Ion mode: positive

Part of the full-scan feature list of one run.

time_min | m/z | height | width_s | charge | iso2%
11.62 | 102.096 | 1.6e1 | 3 | - | -
11.62 | 538.319 | 8.1e0 | 5 | - | -
11.63 | 101.013 | 5.1e0 | 6 | - | -
11.64 | 171.989 | 6.8e0 | 5 | - | -
11.64 | 140.999 | 2.5e1 | 11 | - | -
11.64 | 366.379 | 1.2e1 | 7 | - | -
11.64 | 185.986 | 1.0e1 | 4 | - | -
11.65 | 241.889 | 1.8e1 | 7 | - | -
11.66 | 113.013 | 1.9e1 | 4 | - | -
11.67 | 158.964 | 4.6e1 | 4 | - | -
11.67 | 354.273 | 1.2e1 | 6 | - | -
11.67 | 159.981 | 8.7e0 | 5 | - | -
11.69 | 112.520 | 1.8e1 | 19 | - | -
11.69 | 165.985 | 1.0e1 | 5 | - | -
11.69 | 101.512 | 6.1e0 | 4 | - | -
11.69 | 115.968 | 2.9e1 | 13 | - | -
11.69 | 163.996 | 5.1e0 | 4 | - | -
11.70 | 579.296 | 3.2e1 | 5 | - | -
11.71 | 185.990 | 1.1e1 | 4 | - | -
11.72 | 145.958 | 1.5e1 | 12 | - | -
11.74 | 243.888 | 1.7e1 | 10 | - | -
11.74 | 102.093 | 1.2e1 | 3 | - | -
11.74 | 114.972 | 9.1e0 | 4 | - | -
11.74 | 101.969 | 5.1e0 | 3 | - | -
11.75 | 117.960 | 1.1e1 | 8 | - | -
11.75 | 101.505 | 8.5e0 | 3 | - | -
11.75 | 497.354 | 8.4e0 | 5 | - | -
11.75 | 165.995 | 7.1e0 | 5 | - | -
11.75 | 114.016 | 6.1e0 | 6 | - | -
11.75 | 109.518 | 5.4e0 | 5 | - | -
11.77 | 143.959 | 2.7e1 | 6 | - | -
11.77 | 111.987 | 1.3e1 | 4 | - | -
11.77 | 138.985 | 8.1e0 | 4 | - | -
11.77 | 144.982 | 7.6e0 | 3 | - | -
11.78 | 113.017 | 2.0e1 | 6 | - | -
11.78 | 261.218 | 9.1e0 | 3 | - | -
11.79 | 337.277 | 3.4e1 | 9 | - | -
11.79 | 128.952 | 2.0e1 | 15 | - | -
11.79 | 124.963 | 5.1e0 | 4 | - | -
11.80 | 140.998 | 2.5e1 | 3 | - | -
11.80 | 158.004 | 1.3e1 | 6 | - | -
11.80 | 507.278 | 7.1e0 | 6 | - | -
11.80 | 169.983 | 6.2e0 | 5 | - | -
11.80 | 253.053 | 6.1e0 | 3 | - | -
11.81 | 101.074 | 1.4e1 | 15 | - | -
11.82 | 185.985 | 1.0e1 | 12 | - | -
11.82 | 142.990 | 9.7e0 | 9 | - | -
11.82 | 102.133 | 6.1e0 | 5 | - | -
11.83 | 165.991 | 1.3e1 | 5 | - | -
11.83 | 101.011 | 6.9e0 | 6 | - | -
11.83 | 110.521 | 6.9e0 | 4 | - | -
11.83 | 138.977 | 6.4e0 | 4 | - | -
11.83 | 145.926 | 5.1e0 | 5 | - | -
11.84 | 110.019 | 3.9e1 | 93 | - | -
11.85 | 159.969 | 1.2e1 | 5 | - | -
11.85 | 112.955 | 1.1e1 | 2 | - | -
11.85 | 144.985 | 9.7e0 | 5 | - | -
11.85 | 137.960 | 6.1e0 | 8 | - | -
11.86 | 113.013 | 2.2e1 | 3 | - | -
11.86 | 350.329 | 6.1e0 | 4 | - | -
11.87 | 528.412 | 2.8e1 | 4 | - | -
11.87 | 597.317 | 2.6e1 | 6 | - | -
11.87 | 114.073 | 5.1e0 | 4 | - | -
11.88 | 124.957 | 5.1e0 | 11 | - | -
11.89 | 101.971 | 5.5e0 | 3 | - | -
11.90 | 158.008 | 1.2e1 | 5 | - | -
11.90 | 114.081 | 5.6e0 | 2 | - | -
11.91 | 201.005 | 1.2e1 | 5 | - | -
11.91 | 101.508 | 1.2e1 | 6 | - | -
11.92 | 484.392 | 3.7e1 | 3 | - | -
11.92 | 223.989 | 8.5e0 | 4 | - | -
11.92 | 277.227 | 6.1e0 | 5 | - | -
11.93 | 182.978 | 3.9e1 | 3 | - | -
11.93 | 111.522 | 3.7e1 | 18 | - | -
11.93 | 100.013 | 1.2e1 | 12 | - | -
11.93 | 100.956 | 6.1e0 | 5 | - | -
11.94 | 145.959 | 1.4e1 | 5 | - | -
11.94 | 137.966 | 1.1e1 | 4 | - | -
11.94 | 146.979 | 8.1e0 | 5 | - | -
11.94 | 110.522 | 7.1e0 | 5 | - | -
11.94 | 393.323 | 6.1e0 | 4 | - | -
11.95 | 445.319 | 4.1e1 | 10 | - | -
11.95 | 498.395 | 1.7e1 | 7 | - | -
11.96 | 144.985 | 8.1e0 | 4 | - | -
11.97 | 139.990 | 4.7e1 | 19 | - | -
11.97 | 366.331 | 4.3e1 | 4 | - | -
11.97 | 379.309 | 4.1e1 | 3 | - | -
11.97 | 184.988 | 3.2e1 | 10 | - | -
11.97 | 485.388 | 9.8e0 | 6 | - | -
11.97 | 357.265 | 4.7e1 | 13 | - | -
11.97 | 396.339 | 3.3e1 | 8 | - | -
11.97 | 112.520 | 2.1e1 | 10 | - | -
11.97 | 102.091 | 1.0e1 | 4 | - | -
11.97 | 138.982 | 8.1e0 | 6 | - | -
11.98 | 336.296 | 3.4e1 | 6 | - | -
11.98 | 146.985 | 5.1e0 | 5 | - | -
11.99 | 154.967 | 1.3e1 | 5 | - | -
11.99 | 102.131 | 8.5e0 | 3 | - | -
12.00 | 366.327 | 3.9e1 | 7 | - | -
12.01 | 115.964 | 2.6e1 | 5 | - | -
12.01 | 125.960 | 5.1e0 | 3 | - | -
12.02 | 410.351 | 3.7e1 | 10 | - | -
12.02 | 223.996 | 1.3e1 | 4 | - | -
12.02 | 155.006 | 1.1e1 | 5 | - | -
12.02 | 115.968 | 2.7e1 | 12 | - | -
12.02 | 446.327 | 1.1e1 | 6 | - | -
12.03 | 159.974 | 1.1e1 | 9 | - | -
12.03 | 171.992 | 1.0e1 | 3 | - | -
12.03 | 137.962 | 1.0e1 | 4 | - | -
12.04 | 201.012 | 1.2e1 | 6 | - | -
12.04 | 381.348 | 1.1e1 | 5 | - | -
12.04 | 114.075 | 5.1e0 | 4 | - | -
12.05 | 423.332 | 2.0e1 | 10 | - | -
12.05 | 112.963 | 8.7e0 | 8 | - | -
12.06 | 184.988 | 3.7e1 | 4 | - | -
12.06 | 484.393 | 3.4e1 | 8 | - | -
12.06 | 455.304 | 2.4e1 | 4 | - | -
12.06 | 441.365 | 1.6e1 | 4 | - | -
12.07 | 143.962 | 3.7e1 | 19 | - | -
12.07 | 113.017 | 1.6e1 | 12 | - | -
12.07 | 126.972 | 6.5e0 | 3 | - | -
12.07 | 533.371 | 6.1e0 | 4 | - | -
12.07 | 159.961 | 6.1e0 | 3 | - | -
12.08 | 349.298 | 2.0e1 | 7 | - | -
12.08 | 415.300 | 1.6e1 | 6 | - | -
12.08 | 153.960 | 1.1e1 | 3 | - | -
12.08 | 186.970 | 3.3e1 | 13 | - | -
12.08 | 336.303 | 3.1e1 | 4 | - | -
12.08 | 130.968 | 1.9e1 | 4 | - | -
12.08 | 101.069 | 9.3e0 | 13 | - | -
12.09 | 528.403 | 1.9e1 | 6 | - | -
12.10 | 158.967 | 3.6e1 | 21 | - | -
12.10 | 379.313 | 3.4e1 | 5 | - | -
12.10 | 394.353 | 1.5e1 | 4 | - | -
12.10 | 100.012 | 1.4e1 | 8 | - | -
12.10 | 102.126 | 6.1e0 | 4 | - | -
12.11 | 352.313 | 1.6e1 | 6 | - | -
12.13 | 241.885 | 2.4e1 | 3 | - | -
12.13 | 113.020 | 2.3e1 | 3 | - | -
12.13 | 291.258 | 2.1e1 | 6 | - | -
12.13 | 425.366 | 7.1e0 | 3 | - | -
12.14 | 128.954 | 1.9e1 | 19 | - | -
12.14 | 243.887 | 1.7e1 | 3 | - | -
12.14 | 145.958 | 1.5e1 | 4 | - | -
12.14 | 367.335 | 1.0e1 | 4 | - | -
12.15 | 380.337 | 4.6e1 | 4 | - | -
12.15 | 313.913 | 8.1e0 | 5 | - | -
12.16 | 396.339 | 2.8e1 | 4 | - | -
12.16 | 201.008 | 1.0e1 | 6 | - | -
12.16 | 101.968 | 5.1e0 | 9 | - | -
12.17 | 366.330 | 3.9e1 | 3 | - | -
12.17 | 357.271 | 3.8e1 | 4 | - | -
12.17 | 141.008 | 1.3e1 | 5 | - | -
12.17 | 101.074 | 1.3e1 | 6 | - | -
12.18 | 352.300 | 1.1e1 | 5 | - | -
12.18 | 101.012 | 1.1e1 | 16 | - | -
12.19 | 115.969 | 2.7e1 | 12 | - | -
12.19 | 158.001 | 1.3e1 | 5 | - | -
12.19 | 113.016 | 2.2e1 | 5 | - | -
12.19 | 111.977 | 1.2e1 | 3 | - | -
12.19 | 171.149 | 7.1e0 | 2 | - | -
12.19 | 124.962 | 7.1e0 | 4 | - | -
12.19 | 576.412 | 6.1e0 | 7 | - | -
12.19 | 108.962 | 5.1e0 | 3 | - | -
12.20 | 201.014 | 9.1e0 | 5 | - | -
12.21 | 184.991 | 3.3e1 | 15 | - | -
12.21 | 101.968 | 5.1e0 | 9 | - | -
12.22 | 100.013 | 1.6e1 | 6 | - | -
12.22 | 277.196 | 1.4e1 | 6 | - | -
12.22 | 223.995 | 1.3e1 | 2 | - | -
12.23 | 163.987 | 1.0e1 | 4 | - | -
12.23 | 142.966 | 9.7e0 | 5 | - | -
12.23 | 102.029 | 8.1e0 | 5 | - | -
12.23 | 679.397 | 6.1e0 | 8 | - | -
12.24 | 454.305 | 4.6e1 | 4 | - | -
12.24 | 130.969 | 1.6e1 | 10 | - | -
12.24 | 167.995 | 5.1e0 | 5 | - | -
12.24 | 108.956 | 5.1e0 | 5 | - | -
12.24 | 100.959 | 9.1e0 | 4 | - | -
12.25 | 182.974 | 3.5e1 | 6 | - | -
12.25 | 241.888 | 2.6e1 | 7 | - | -
12.26 | 113.964 | 3.9e1 | 6 | - | -
12.27 | 159.970 | 9.6e0 | 5 | - | -
12.28 | 139.994 | 3.9e1 | 4 | - | -
12.28 | 101.008 | 6.1e0 | 4 | - | -
12.29 | 143.964 | 3.3e1 | 3 | - | -
12.29 | 153.956 | 6.1e0 | 4 | - | -
12.29 | 195.990 | 5.1e0 | 5 | - | -
12.30 | 114.079 | 5.1e0 | 6 | - | -
12.30 | 340.360 | 1.5e1 | 11 | - | -
12.30 | 113.518 | 6.1e0 | 9 | - | -
12.31 | 241.891 | 2.6e1 | 5 | - | -
12.31 | 101.507 | 1.6e1 | 5 | - | -
12.32 | 158.962 | 3.2e1 | 5 | - | -
12.32 | 507.410 | 6.1e0 | 7 | - | -
12.32 | 108.021 | 6.1e0 | 6 | - | -
12.33 | 130.012 | 6.1e0 | 5 | - | -
12.33 | 112.086 | 5.1e0 | 8 | - | -
12.34 | 113.016 | 1.9e1 | 8 | - | -
12.34 | 102.508 | 7.1e0 | 9 | - | -
